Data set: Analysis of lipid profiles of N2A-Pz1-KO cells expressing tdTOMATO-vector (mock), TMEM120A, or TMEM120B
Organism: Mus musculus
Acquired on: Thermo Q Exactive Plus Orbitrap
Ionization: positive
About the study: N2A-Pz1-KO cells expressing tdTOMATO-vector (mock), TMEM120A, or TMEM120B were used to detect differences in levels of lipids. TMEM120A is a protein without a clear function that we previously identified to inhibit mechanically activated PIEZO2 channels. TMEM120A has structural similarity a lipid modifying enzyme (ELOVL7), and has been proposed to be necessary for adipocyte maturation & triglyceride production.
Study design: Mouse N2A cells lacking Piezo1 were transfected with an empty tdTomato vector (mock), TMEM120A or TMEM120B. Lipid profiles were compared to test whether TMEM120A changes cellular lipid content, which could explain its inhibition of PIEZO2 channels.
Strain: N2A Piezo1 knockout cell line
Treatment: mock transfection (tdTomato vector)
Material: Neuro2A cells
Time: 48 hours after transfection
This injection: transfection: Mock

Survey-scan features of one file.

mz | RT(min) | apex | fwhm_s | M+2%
332.148 | 13.48 | 1.8e5 | 12 | -
751.600 | 13.48 | 1.4e5 | 11 | -
915.591 | 13.48 | 1.4e5 | 8 | -
787.506 | 13.48 | 1.1e5 | 5 | -
760.300 | 13.48 | 1.1e5 | 9 | -
679.509 | 13.48 | 7.4e4 | 7 | -
776.597 | 13.49 | 6.4e5 | 12 | -
737.568 | 13.49 | 2.7e5 | 11 | -
694.537 | 13.49 | 2.5e5 | 12 | -
696.518 | 13.49 | 1.9e5 | 7 | -
461.366 | 13.49 | 1.6e5 | 13 | -
756.256 | 13.49 | 1.3e5 | 12 | -
854.732 | 13.49 | 1.1e5 | 6 | -
425.398 | 13.49 | 1.1e5 | 8 | -
381.372 | 13.49 | 9.9e4 | 8 | -
524.503 | 13.50 | 4.1e5 | 9 | -
802.347 | 13.50 | 4.0e5 | 9 | -
911.639 | 13.50 | 2.9e5 | 10 | -
859.688 | 13.50 | 2.9e5 | 13 | -
687.558 | 13.50 | 1.6e5 | 10 | -
491.424 | 13.50 | 1.4e5 | 9 | -
846.676 | 13.50 | 1.4e5 | 15 | -
725.508 | 13.50 | 1.4e5 | 9 | -
383.330 | 13.50 | 1.4e5 | 6 | -
743.604 | 13.50 | 1.3e5 | 7 | -
465.391 | 13.50 | 9.2e4 | 5 | -
759.288 | 13.50 | 7.6e4 | 7 | -
806.625 | 13.51 | 5.5e5 | 9 | -
730.574 | 13.51 | 4.7e5 | 10 | -
703.526 | 13.51 | 2.5e5 | 11 | -
869.644 | 13.51 | 2.0e5 | 6 | -
820.584 | 13.51 | 1.8e5 | 8 | -
813.522 | 13.51 | 1.6e5 | 7 | -
811.288 | 13.51 | 1.4e5 | 8 | -
1180.774 | 13.51 | 1.1e5 | 7 | -
454.461 | 13.51 | 1.1e5 | 4 | -
607.565 | 13.51 | 1.9e5 | 3 | -
790.630 | 13.51 | 1.8e5 | 7 | -
839.608 | 13.51 | 1.7e5 | 10 | -
859.585 | 13.51 | 1.2e5 | 13 | -
651.514 | 13.51 | 1.2e5 | 3 | -
316.320 | 13.51 | 9.6e4 | 11 | -
762.503 | 13.52 | 4.0e5 | 8 | -
775.310 | 13.52 | 3.7e5 | 8 | -
863.619 | 13.52 | 3.4e5 | 13 | -
801.582 | 13.52 | 2.8e5 | 10 | -
758.284 | 13.52 | 2.8e5 | 12 | -
780.589 | 13.52 | 2.0e5 | 7 | -
626.440 | 13.52 | 1.3e5 | 10 | -
884.617 | 13.52 | 1.2e5 | 5 | -
353.174 | 13.52 | 1.1e5 | 6 | -
674.545 | 13.52 | 1.1e5 | 6 | -
538.519 | 13.52 | 1.0e5 | 8 | -
811.591 | 13.53 | 5.0e5 | 8 | -
633.581 | 13.53 | 4.2e5 | 10 | -
763.311 | 13.53 | 3.7e5 | 6 | -
868.641 | 13.53 | 3.6e5 | 8 | -
600.534 | 13.53 | 2.9e5 | 9 | -
804.609 | 13.53 | 2.3e5 | 11 | -
877.615 | 13.53 | 2.2e5 | 11 | -
388.341 | 13.53 | 1.9e5 | 5 | -
486.451 | 13.53 | 1.8e5 | 9 | -
778.584 | 13.53 | 1.8e5 | 12 | -
371.204 | 13.53 | 1.3e5 | 12 | -
380.279 | 13.53 | 1.1e5 | 9 | -
768.266 | 13.53 | 1.1e5 | 7 | -
500.370 | 13.53 | 8.9e4 | 2 | -
464.373 | 13.53 | 8.7e4 | 3 | -
563.915 | 13.53 | 8.6e4 | 12 | -
691.546 | 13.53 | 8.6e4 | 7 | -
724.526 | 13.54 | 6.7e5 | 9 | -
677.333 | 13.54 | 5.9e5 | 8 | -
795.571 | 13.54 | 1.9e5 | 5 | -
583.475 | 13.54 | 1.6e5 | 8 | -
830.587 | 13.54 | 1.3e5 | 10 | -
859.603 | 13.54 | 1.2e5 | 9 | -
372.318 | 13.54 | 1.2e5 | 21 | -
860.599 | 13.54 | 1.2e5 | 22 | -
912.642 | 13.54 | 1.1e5 | 9 | -
750.580 | 13.54 | 1.0e5 | 5 | -
484.253 | 13.54 | 9.2e4 | 10 | -
862.615 | 13.55 | 5.7e5 | 12 | -
497.503 | 13.55 | 4.3e5 | 6 | -
632.508 | 13.55 | 2.1e5 | 9 | -
788.614 | 13.55 | 1.6e5 | 16 | -
817.540 | 13.55 | 1.3e5 | 5 | -
376.395 | 13.55 | 1.2e5 | 10 | -
406.279 | 13.55 | 1.1e5 | 5 | -
548.467 | 13.55 | 9.3e4 | 6 | -
892.320 | 13.56 | 5.2e5 | 6 | -
812.519 | 13.56 | 2.9e5 | 6 | -
682.289 | 13.56 | 2.1e5 | 7 | -
566.550 | 13.56 | 1.4e5 | 5 | -
877.320 | 13.56 | 1.3e5 | 3 | -
360.323 | 13.56 | 9.7e4 | 12 | -
697.522 | 13.56 | 8.4e4 | 6 | -
821.588 | 13.56 | 8.3e4 | 5 | -
788.518 | 13.57 | 6.8e5 | 7 | -
796.582 | 13.57 | 5.9e5 | 15 | -
582.472 | 13.57 | 4.7e5 | 7 | -
826.594 | 13.57 | 3.1e5 | 8 | -
650.511 | 13.57 | 2.3e5 | 7 | -
847.623 | 13.57 | 1.4e5 | 7 | -
621.973 | 13.57 | 1.2e5 | 8 | -
575.503 | 13.57 | 1.2e5 | 8 | -
617.586 | 13.57 | 8.8e4 | 9 | -
846.647 | 13.57 | 8.7e4 | 4 | -
1163.748 | 13.57 | 8.5e4 | 12 | -
844.641 | 13.57 | 5.2e5 | 9 | -
821.672 | 13.57 | 2.0e5 | 5 | -
311.330 | 13.57 | 1.1e5 | 7 | -
832.640 | 13.57 | 1.0e5 | 5 | -
522.597 | 13.57 | 8.0e4 | 8 | -
834.268 | 13.58 | 3.8e5 | 9 | -
919.625 | 13.58 | 1.6e5 | 5 | -
937.655 | 13.58 | 1.5e5 | 6 | -
867.656 | 13.58 | 1.1e5 | 4 | -
403.232 | 13.58 | 1.1e5 | 5 | -
454.461 | 13.58 | 8.0e4 | 2 | -
363.322 | 13.59 | 3.8e5 | 6 | -
747.288 | 13.59 | 2.7e5 | 8 | -
738.063 | 13.59 | 2.3e5 | 5 | -
758.061 | 13.59 | 1.8e5 | 9 | -
819.693 | 13.59 | 1.5e5 | 5 | -
554.477 | 13.59 | 1.1e5 | 9 | -
746.060 | 13.60 | 3.6e5 | 5 | -
835.688 | 13.60 | 2.9e5 | 8 | -
845.644 | 13.60 | 2.2e5 | 9 | -
700.526 | 13.60 | 1.6e5 | 6 | -
822.675 | 13.60 | 1.1e5 | 4 | -
430.888 | 13.60 | 7.9e4 | 3 | -
1192.800 | 13.61 | 2.2e5 | 5 | -
893.323 | 13.61 | 1.7e5 | 9 | -
729.542 | 13.61 | 1.2e5 | 5 | -
735.202 | 13.61 | 8.8e4 | 5 | -
728.602 | 13.62 | 3.4e5 | 6 | -
936.651 | 13.62 | 3.0e5 | 10 | -
745.955 | 13.62 | 1.9e5 | 6 | -
731.540 | 13.63 | 3.6e5 | 11 | -
659.596 | 13.63 | 2.0e5 | 8 | -
500.370 | 13.63 | 7.8e4 | 3 | -
625.967 | 13.64 | 1.1e5 | 9 | -
802.593 | 13.64 | 2.1e5 | 8 | -
729.606 | 13.64 | 1.4e5 | 6 | -
1139.357 | 13.64 | 1.2e5 | 3 | -
759.070 | 13.65 | 5.6e5 | 6 | -
1162.855 | 13.65 | 2.0e5 | 3 | -
824.626 | 13.65 | 1.3e5 | 6 | -
708.580 | 13.66 | 2.3e5 | 7 | -
751.072 | 13.66 | 1.9e5 | 7 | -
678.532 | 13.66 | 1.5e5 | 7 | -
725.960 | 13.66 | 1.3e5 | 5 | -
762.258 | 13.66 | 9.8e4 | 4 | -
692.522 | 13.67 | 6.2e5 | 10 | -
633.426 | 13.67 | 5.3e5 | 5 | -
773.079 | 13.67 | 4.0e5 | 8 | -
845.608 | 13.68 | 5.8e5 | 12 | -
1151.362 | 13.68 | 3.6e5 | 4 | -
783.066 | 13.69 | 3.4e5 | 9 | -
560.500 | 13.69 | 3.2e5 | 7 | -
1138.857 | 13.69 | 2.3e5 | 6 | -
798.539 | 13.69 | 2.3e5 | 10 | -
664.527 | 13.69 | 2.3e5 | 10 | -
778.536 | 13.69 | 1.8e5 | 12 | -
860.615 | 13.69 | 1.7e5 | 4 | -
707.577 | 13.70 | 6.8e5 | 12 | -
693.525 | 13.70 | 2.2e5 | 15 | -
822.599 | 13.70 | 3.0e5 | 13 | -
861.667 | 13.70 | 2.4e5 | 20 | -
1165.375 | 13.70 | 2.3e5 | 6 | -
625.623 | 13.70 | 1.5e5 | 12 | -
842.623 | 13.71 | 6.0e5 | 11 | -
447.346 | 13.71 | 4.5e5 | 6 | -
846.612 | 13.71 | 2.7e5 | 10 | -
756.589 | 13.71 | 1.9e5 | 14 | -
759.628 | 13.72 | 3.3e5 | 13 | -
399.250 | 13.72 | 2.1e5 | 18 | -
639.638 | 13.72 | 1.9e5 | 9 | -
822.363 | 13.73 | 5.2e5 | 10 | -
759.918 | 13.73 | 2.9e5 | 9 | -
751.546 | 13.74 | 6.7e5 | 12 | -
747.599 | 13.74 | 5.0e5 | 12 | -
1164.872 | 13.74 | 3.9e5 | 8 | -
728.548 | 13.74 | 3.8e5 | 10 | -
779.597 | 13.74 | 3.3e5 | 6 | -
836.692 | 13.74 | 1.7e5 | 3 | -
819.608 | 13.75 | 3.7e5 | 12 | -
613.181 | 13.75 | 2.6e5 | 8 | -
360.180 | 13.75 | 1.9e5 | 7 | -
765.600 | 13.75 | 1.7e5 | 10 | -
791.612 | 13.75 | 1.5e5 | 4 | -
846.277 | 13.75 | 1.4e5 | 4 | -
745.620 | 13.76 | 6.4e5 | 11 | -
776.557 | 13.76 | 4.3e5 | 12 | -
315.122 | 13.76 | 1.2e5 | 6 | -
420.318 | 13.76 | 2.7e5 | 11 | -
818.637 | 13.76 | 1.7e5 | 4 | -
823.624 | 13.77 | 6.2e5 | 15 | -
612.180 | 13.77 | 5.6e5 | 10 | -
818.605 | 13.77 | 5.3e5 | 12 | -
813.608 | 13.77 | 3.8e5 | 8 | -
432.331 | 13.77 | 3.1e5 | 13 | -
760.867 | 13.77 | 2.1e5 | 10 | -
888.722 | 13.78 | 6.1e5 | 11 | -
778.593 | 13.78 | 6.0e5 | 9 | -
843.625 | 13.78 | 1.7e5 | 5 | -
550.628 | 13.78 | 1.7e5 | 3 | -
797.589 | 13.80 | 4.5e5 | 13 | -
690.542 | 13.80 | 3.8e5 | 15 | -
863.710 | 13.80 | 3.6e5 | 9 | -
449.329 | 13.80 | 2.1e5 | 7 | -
873.704 | 13.81 | 4.7e5 | 11 | -
564.534 | 13.81 | 3.5e5 | 10 | -
754.565 | 13.81 | 3.3e5 | 10 | -
495.440 | 13.81 | 3.1e5 | 9 | -
870.657 | 13.81 | 2.1e5 | 7 | -
461.366 | 13.81 | 1.5e5 | 2 | -
860.615 | 13.82 | 4.8e5 | 10 | -
379.251 | 13.82 | 2.4e5 | 11 | -
787.300 | 13.82 | 1.6e5 | 6 | -
764.614 | 13.82 | 1.4e5 | 6 | -
533.884 | 13.82 | 1.2e5 | 3 | -
798.255 | 13.83 | 5.7e5 | 10 | -
808.641 | 13.83 | 3.8e5 | 12 | -
603.517 | 13.83 | 2.2e5 | 2 | -
403.232 | 13.83 | 1.1e5 | 2 | -
750.591 | 13.83 | 3.3e5 | 11 | -
874.707 | 13.83 | 3.3e5 | 9 | -
933.259 | 13.83 | 3.1e5 | 10 | -
749.297 | 13.83 | 2.0e5 | 4 | -
767.574 | 13.83 | 1.9e5 | 4 | -
640.565 | 13.83 | 1.6e5 | 6 | -
577.518 | 13.83 | 1.5e5 | 7 | -
828.610 | 13.83 | 1.3e5 | 6 | -
949.283 | 13.84 | 4.7e5 | 9 | -
371.315 | 13.84 | 4.0e5 | 20 | -
777.562 | 13.84 | 2.9e5 | 4 | -
781.556 | 13.84 | 2.2e5 | 6 | -
521.456 | 13.84 | 1.9e5 | 7 | -
845.672 | 13.84 | 1.9e5 | 3 | -
492.404 | 13.84 | 1.4e5 | 8 | -
798.092 | 13.85 | 4.4e5 | 9 | -
821.709 | 13.85 | 4.0e5 | 9 | -
625.967 | 13.85 | 1.4e5 | 5 | -
577.501 | 13.85 | 1.3e5 | 4 | -
806.361 | 13.86 | 4.2e5 | 8 | -
799.260 | 13.86 | 2.4e5 | 12 | -
865.634 | 13.86 | 2.4e5 | 15 | -
550.628 | 13.86 | 2.2e5 | 14 | -
621.973 | 13.86 | 1.9e5 | 5 | -
448.349 | 13.86 | 1.7e5 | 9 | -
383.203 | 13.86 | 1.7e5 | 20 | -
380.278 | 13.86 | 9.9e4 | 4 | -
691.546 | 13.87 | 1.6e5 | 6 | -
360.180 | 13.87 | 1.5e5 | 2 | -
650.004 | 13.87 | 1.3e5 | 3 | -
301.140 | 13.87 | 1.2e5 | 4 | -
814.533 | 13.88 | 3.7e5 | 8 | -
861.617 | 13.88 | 3.5e5 | 8 | -
782.604 | 13.88 | 2.1e5 | 16 | -
819.572 | 13.88 | 2.0e5 | 11 | -
500.370 | 13.88 | 1.5e5 | 5 | -
864.632 | 13.89 | 4.6e5 | 19 | -
834.656 | 13.89 | 3.4e5 | 8 | -
804.610 | 13.89 | 3.1e5 | 12 | -
839.625 | 13.89 | 2.5e5 | 5 | -
765.087 | 13.89 | 2.4e5 | 2 | -
807.694 | 13.89 | 2.0e5 | 6 | -
315.122 | 13.89 | 1.5e5 | 3 | -
848.636 | 13.89 | 4.0e5 | 5 | -
846.675 | 13.89 | 1.0e5 | 4 | -
388.341 | 13.90 | 1.7e5 | 9 | -
766.595 | 13.90 | 1.4e5 | 6 | -
475.377 | 13.90 | 1.3e5 | 7 | -
824.614 | 13.91 | 3.6e5 | 11 | -
776.578 | 13.91 | 2.4e5 | 3 | -
544.493 | 13.91 | 1.9e5 | 10 | -
603.509 | 13.91 | 1.6e5 | 3 | -
540.534 | 13.92 | 4.4e5 | 9 | -
833.709 | 13.92 | 3.7e5 | 9 | -
679.546 | 13.92 | 3.5e5 | 9 | -
863.633 | 13.92 | 3.3e5 | 13 | -
790.630 | 13.92 | 2.8e5 | 15 | -
869.672 | 13.92 | 2.0e5 | 9 | -
563.915 | 13.92 | 9.2e4 | 6 | -
818.568 | 13.93 | 3.4e5 | 10 | -
848.728 | 13.93 | 2.9e5 | 8 | -
638.655 | 13.93 | 1.9e5 | 5 | -
840.573 | 13.93 | 1.8e5 | 5 | -
777.593 | 13.94 | 1.9e5 | 3 | -
448.326 | 13.95 | 5.0e5 | 19 | -
583.512 | 13.95 | 4.0e5 | 10 | -
757.595 | 13.95 | 2.4e5 | 6 | -
834.712 | 13.95 | 2.3e5 | 7 | -
754.536 | 13.95 | 1.8e5 | 6 | -
660.540 | 13.96 | 4.3e5 | 10 | -
898.249 | 13.96 | 3.1e5 | 9 | -
816.550 | 13.96 | 2.1e5 | 11 | -
603.534 | 13.96 | 1.6e5 | 12 | -
452.482 | 13.96 | 1.5e5 | 5 | -
745.955 | 13.96 | 1.4e5 | 7 | -
604.516 | 13.96 | 1.0e5 | 6 | -
537.535 | 13.96 | 6.9e5 | 9 | -
847.725 | 13.96 | 5.9e5 | 8 | -
815.624 | 13.96 | 4.6e5 | 8 | -
541.538 | 13.96 | 1.7e5 | 9 | -
717.562 | 13.96 | 1.5e5 | 4 | -
815.537 | 13.96 | 1.4e5 | 4 | -
678.542 | 13.97 | 6.3e5 | 9 | -
686.555 | 13.97 | 1.7e5 | 16 | -
835.660 | 13.97 | 1.5e5 | 5 | -
793.590 | 13.97 | 1.1e5 | 3 | -
905.351 | 13.98 | 5.0e5 | 9 | -
529.461 | 13.98 | 2.9e5 | 11 | -
627.658 | 13.98 | 2.2e5 | 5 | -
734.966 | 13.98 | 1.8e5 | 3 | -
360.180 | 13.98 | 1.6e5 | 5 | -
488.467 | 13.98 | 1.3e5 | 8 | -
750.616 | 13.99 | 7.0e5 | 10 | -
547.517 | 13.99 | 3.3e5 | 4 | -
776.632 | 13.99 | 2.9e5 | 11 | -
873.740 | 13.99 | 1.7e5 | 4 | -
920.328 | 13.99 | 1.7e5 | 5 | -
850.651 | 14.00 | 2.8e5 | 8 | -
781.616 | 14.00 | 2.0e5 | 12 | -
632.524 | 14.00 | 1.8e5 | 18 | -
863.303 | 14.01 | 5.8e5 | 10 | -
784.620 | 14.01 | 3.1e5 | 9 | -
583.529 | 14.01 | 2.2e5 | 8 | -
613.642 | 14.01 | 1.9e5 | 6 | -
830.625 | 14.01 | 1.3e5 | 2 | -
747.251 | 14.01 | 1.1e5 | 4 | -
481.508 | 14.02 | 5.9e5 | 9 | -
844.638 | 14.02 | 5.1e5 | 5 | -
756.633 | 14.02 | 4.8e5 | 9 | -
873.639 | 14.02 | 3.7e5 | 19 | -
920.635 | 14.02 | 2.6e5 | 9 | -
716.557 | 14.02 | 1.9e5 | 17 | -
803.624 | 14.02 | 1.9e5 | 9 | -
766.093 | 14.02 | 1.8e5 | 6 | -
332.148 | 14.02 | 1.6e5 | 3 | -
492.404 | 14.02 | 1.6e5 | 6 | -
786.092 | 14.02 | 1.5e5 | 4 | -
862.631 | 14.02 | 5.6e5 | 12 | -
779.102 | 14.02 | 3.1e5 | 7 | -
612.639 | 14.02 | 2.8e5 | 6 | -
650.004 | 14.02 | 1.7e5 | 5 | -
872.672 | 14.02 | 1.6e5 | 8 | -
851.655 | 14.02 | 1.6e5 | 11 | -
626.655 | 14.03 | 4.1e5 | 9 | -
566.912 | 14.03 | 1.5e5 | 8 | -
312.333 | 14.04 | 5.6e5 | 8 | -
686.199 | 14.04 | 3.4e5 | 8 | -
780.610 | 14.04 | 2.5e5 | 12 | -
792.645 | 14.04 | 2.0e5 | 13 | -
329.341 | 14.04 | 1.5e5 | 8 | -
628.863 | 14.04 | 1.0e5 | 6 | -
850.679 | 14.05 | 5.2e5 | 11 | -
484.450 | 14.05 | 3.7e5 | 10 | -
607.374 | 14.05 | 1.9e5 | 3 | -
785.624 | 14.05 | 1.9e5 | 10 | -
365.338 | 14.05 | 1.8e5 | 4 | -
868.601 | 14.05 | 1.6e5 | 4 | -
766.611 | 14.05 | 1.5e5 | 8 | -
721.557 | 14.06 | 3.9e5 | 11 | -
608.524 | 14.06 | 3.8e5 | 13 | -
309.226 | 14.06 | 2.4e5 | 3 | -
870.654 | 14.06 | 1.6e5 | 7 | -
607.388 | 14.06 | 1.6e5 | 11 | -
687.441 | 14.06 | 1.2e5 | 2 | -
889.735 | 14.07 | 6.8e5 | 10 | -
779.577 | 14.07 | 6.5e5 | 12 | -
482.512 | 14.07 | 1.9e5 | 13 | -
787.100 | 14.07 | 1.5e5 | 4 | -
789.319 | 14.07 | 1.3e5 | 5 | -
799.606 | 14.08 | 6.2e5 | 10 | -
570.508 | 14.08 | 1.9e5 | 10 | -
826.571 | 14.08 | 1.7e5 | 3 | -
793.649 | 14.08 | 1.5e5 | 3 | -
686.438 | 14.08 | 4.7e5 | 10 | -
778.589 | 14.08 | 4.3e5 | 10 | -
722.526 | 14.08 | 2.1e5 | 11 | -
722.509 | 14.08 | 1.7e5 | 6 | -
551.308 | 14.08 | 1.7e5 | 5 | -
787.902 | 14.08 | 1.4e5 | 3 | -
687.200 | 14.08 | 1.3e5 | 7 | -
840.637 | 14.09 | 3.9e5 | 9 | -
495.236 | 14.09 | 1.1e5 | 7 | -
723.510 | 14.10 | 4.0e5 | 8 | -
831.693 | 14.10 | 2.0e5 | 6 | -
860.614 | 14.10 | 1.2e5 | 7 | -
875.719 | 14.11 | 3.9e5 | 12 | -
890.739 | 14.11 | 3.5e5 | 11 | -
716.521 | 14.11 | 1.4e5 | 5 | -
793.630 | 14.11 | 1.3e5 | 13 | -
777.559 | 14.11 | 1.3e5 | 12 | -
872.636 | 14.12 | 6.3e5 | 19 | -
567.553 | 14.12 | 5.2e5 | 11 | -
1020.345 | 14.12 | 2.7e5 | 10 | -
694.495 | 14.12 | 1.8e5 | 13 | -
